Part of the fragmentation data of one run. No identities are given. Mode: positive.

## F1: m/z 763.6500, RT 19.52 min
761.767   48,
761.576   54,
760.751   41,
759.670   100,
701.531   47,
697.436   39,
663.461   40,
652.496   46,
635.948   41,
610.919   40,
595.639   47,
587.551   47,
583.890   50,
575.462   44,
569.395   48,
561.403   43,
493.036   51,
481.368   48,
474.815   65,
472.346   48,
441.203   39,
421.236   56,
397.298   43,
338.718   47,
337.143   62,
332.251   63,
319.146   53,
269.254   54,
263.188   48,
218.108   48,
211.001   39,
199.152   51,
171.068   45,
161.093   51,
125.142   55,
122.108   46

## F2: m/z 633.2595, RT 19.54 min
631.598   22,
631.433   100,
631.352   21,
618.128   25,
617.534   23,
599.556   20,
588.961   18,
564.464   47,
563.471   66,
554.006   19,
548.287   20,
527.494   27,
516.355   20,
491.795   26,
484.728   20,
478.417   22,
464.409   20,
447.319   23,
429.341   19,
397.886   22,
389.243   21,
373.101   35,
372.109   19,
371.096   37,
359.212   20,
346.891   20,
333.693   23,
301.285   19,
299.261   19,
273.184   23,
265.963   24,
223.121   19,
207.208   20,
171.009   20,
139.149   22,
137.135   21

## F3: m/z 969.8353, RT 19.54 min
967.933   60,
967.778   47,
966.789   86,
965.684   66,
947.839   72,
939.817   81,
908.887   60,
888.578   45,
887.569   52,
843.710   74,
778.874   64,
698.146   76,
659.663   69,
633.166   72,
567.792   81,
564.454   72,
563.462   50,
551.385   64,
548.403   66,
525.344   100,
474.915   71,
441.065   76,
439.153   84,
435.927   67,
432.063   60,
383.189   71,
379.974   90,
371.157   72,
338.023   62,
235.039   90,
187.065   78,
171.973   69,
129.986   76,
123.089   69

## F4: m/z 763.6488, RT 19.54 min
761.867   76,
761.597   70,
761.526   96,
761.492   91,
760.763   65,
760.566   74,
760.170   87,
756.887   81,
754.491   69,
746.585   72,
743.733   94,
742.718   85,
725.866   69,
694.476   65,
664.456   67,
657.380   70,
656.488   83,
653.529   91,
585.204   94,
584.386   74,
560.484   74,
541.296   74,
502.462   72,
499.865   89,
495.252   89,
362.016   65,
352.253   65,
340.291   94,
331.132   94,
283.262   67,
272.927   72,
226.947   76,
217.108   67,
173.134   69,
173.081   100,
158.965   65

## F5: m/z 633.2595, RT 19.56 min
631.439   100,
631.386   27,
630.502   26,
585.442   24,
565.474   29,
564.468   46,
563.461   75,
562.789   23,
557.867   22,
551.413   25,
526.333   21,
505.410   21,
496.337   19,
492.987   20,
469.509   21,
458.334   22,
445.725   30,
389.235   23,
373.100   19,
372.102   25,
371.096   34,
355.097   22,
343.031   21,
313.201   18,
301.067   20,
298.084   25,
274.936   21,
272.914   23,
250.839   24,
249.994   24,
226.951   18,
225.062   18,
217.097   23,
187.105   19,
176.132   29,
150.141   23

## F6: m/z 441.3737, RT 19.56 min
439.382   40,
439.340   43,
438.502   54,
438.469   40,
438.397   48,
438.002   47,
437.253   43,
423.368   43,
421.353   41,
405.828   41,
390.720   65,
386.299   40,
383.352   46,
371.199   57,
365.713   45,
359.370   47,
357.159   56,
336.144   46,
334.184   44,
332.284   55,
332.200   64,
318.332   52,
315.151   100,
313.257   46,
293.174   47,
270.889   46,
249.931   40,
202.007   61,
197.979   46,
186.083   44,
149.130   51,
133.151   45,
128.163   43,
88.999   57

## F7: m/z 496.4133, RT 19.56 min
494.580   81,
494.531   100,
494.411   27,
493.409   96,
493.354   36,
492.280   33,
485.334   57,
480.443   51,
478.739   40,
478.430   39,
471.205   31,
461.368   31,
458.939   44,
456.318   34,
455.316   28,
441.307   33,
367.271   43,
358.326   37,
343.157   36,
315.166   42,
313.335   42,
301.243   38,
299.274   40,
271.154   46,
234.118   31,
232.125   46,
226.954   38,
215.093   36,
210.108   39,
185.050   36,
142.064   34

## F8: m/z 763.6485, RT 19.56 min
761.595   47,
761.424   64,
760.661   58,
760.550   100,
760.471   56,
759.522   49,
751.759   53,
746.605   60,
745.731   34,
743.734   77,
717.929   64,
694.197   48,
677.617   55,
638.499   49,
597.520   52,
597.462   58,
581.425   49,
575.507   62,
563.460   51,
535.302   75,
521.168   49,
519.457   52,
443.266   62,
427.277   59,
399.201   66,
379.907   55,
365.314   55,
360.321   51,
301.140   49,
281.970   62,
279.163   48,
158.963   88,
145.109   53

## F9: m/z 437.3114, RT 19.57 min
435.308   49,
435.257   49,
435.190   45,
421.352   58,
419.369   37,
402.240   55,
396.988   52,
386.472   66,
371.159   90,
370.881   58,
359.358   52,
358.364   68,
357.392   65,
357.351   94,
349.185   49,
345.180   51,
337.144   65,
321.379   75,
319.310   59,
316.205   61,
299.939   55,
283.278   49,
183.206   55,
175.156   62,
173.115   52,
173.081   73,
168.995   55,
165.019   51,
152.931   51,
148.985   61,
130.828   100,
129.987   51

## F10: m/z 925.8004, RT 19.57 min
923.007   49,
922.816   20,
922.004   100,
921.299   25,
859.704   20,
678.021   28,
672.596   19,
666.725   26,
644.634   20,
643.033   24,
594.153   20,
581.219   24,
566.966   20,
564.477   23,
563.459   41,
559.508   20,
503.309   34,
420.888   23,
385.170   21,
372.097   22,
355.070   20,
318.098   19,
314.276   19,
304.982   22,
302.208   32,
263.152   19,
262.126   25,
261.129   37,
252.964   27,
248.859   21,
247.101   24,
236.992   41,
189.021   22,
177.158   20,
173.010   21,
126.947   21

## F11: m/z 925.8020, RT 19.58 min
923.003   45,
922.009   100,
920.816   15,
867.817   15,
867.383   15,
829.835   20,
805.755   14,
788.545   14,
783.590   16,
783.194   16,
776.436   17,
735.505   14,
735.462   14,
708.135   14,
671.523   15,
648.379   15,
603.514   15,
564.478   19,
563.465   22,
531.418   19,
513.405   15,
508.179   14,
505.298   16,
466.740   14,
457.107   18,
388.936   15,
386.170   15,
385.916   14,
385.299   15,
370.191   16,
342.011   14,
329.247   17,
262.128   18,
261.129   60,
244.957   21,
171.999   18

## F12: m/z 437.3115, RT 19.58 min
435.361   42,
435.326   60,
435.281   37,
434.208   37,
421.352   22,
416.295   40,
411.303   36,
397.238   37,
395.400   34,
395.198   54,
382.304   31,
379.907   38,
375.359   49,
372.212   41,
370.440   36,
370.076   42,
368.069   37,
358.356   32,
357.353   100,
352.166   36,
339.346   46,
319.235   35,
315.155   32,
301.119   32,
295.188   33,
295.095   35,
283.278   32,
246.936   35,
217.108   39,
187.089   34,
181.958   45,
135.101   41,
133.133   33,
125.106   42

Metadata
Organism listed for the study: Microbial and fungal isolates from lichen
Instrument: maXis
Preparation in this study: Agar plugs extracted with 4:1 ethyl acetate-methanol plus 0.1% TFA, sonicated, dried, resuspended in acetonitrile; UHPLC Kinetex C18 with water/acetonitrile formic acid gradient, maXis Q-TOF, ESI positive, data-dependent MS/MS.
Material: agar culture extract
Study: Lichen isolates
